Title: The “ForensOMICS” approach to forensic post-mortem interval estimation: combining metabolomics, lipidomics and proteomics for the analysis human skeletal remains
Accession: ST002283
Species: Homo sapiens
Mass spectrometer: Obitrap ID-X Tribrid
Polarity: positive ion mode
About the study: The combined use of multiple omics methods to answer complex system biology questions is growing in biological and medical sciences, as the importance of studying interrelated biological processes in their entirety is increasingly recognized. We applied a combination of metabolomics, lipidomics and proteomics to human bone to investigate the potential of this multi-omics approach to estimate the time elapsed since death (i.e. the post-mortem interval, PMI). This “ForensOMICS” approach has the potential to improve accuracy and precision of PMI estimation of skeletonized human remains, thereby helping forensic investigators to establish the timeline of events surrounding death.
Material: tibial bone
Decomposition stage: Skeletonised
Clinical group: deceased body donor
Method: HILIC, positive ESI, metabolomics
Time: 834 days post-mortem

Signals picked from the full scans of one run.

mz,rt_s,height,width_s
169.0966,498,1.6e5,4
344.2273,498,1.6e5,11
505.3886,498,1.6e5,3
665.4179,498,1.6e5,2
814.0726,498,1.5e5,4
667.4773,498,1.5e5,5
352.1970,498,1.5e5,4
208.1050,498,1.4e5,3
608.3836,498,1.3e5,3
564.3574,498,1.3e5,7
682.4957,498,1.2e5,3
652.4103,498,1.2e5,14
579.9268,498,1.1e5,6
372.2350,498,1.0e5,3
141.1017,498,1.0e5,3
408.1849,498,1.0e5,3
500.3184,498,9.7e4,3
328.2320,498,9.4e4,4
284.2059,498,9.3e4,3
813.5711,498,9.2e4,11
696.4362,498,8.6e4,4
416.2849,498,8.5e4,5
904.6908,498,8.5e4,4
513.3859,498,8.4e4,9
858.0991,498,7.5e4,3
584.3386,498,7.2e4,3
709.9457,498,7.1e4,5
582.0357,498,7.1e4,3
537.6752,498,6.9e4,3
920.6862,498,6.9e4,3
533.7162,498,6.9e4,4
731.4567,498,6.9e4,6
799.5554,498,6.7e4,3
684.5606,498,6.5e4,3
508.3245,498,6.4e4,4
876.6586,498,6.3e4,4
725.5191,499,2.8e5,7
711.5035,499,1.7e5,5
734.0186,499,1.4e5,4
755.5291,499,1.1e5,5
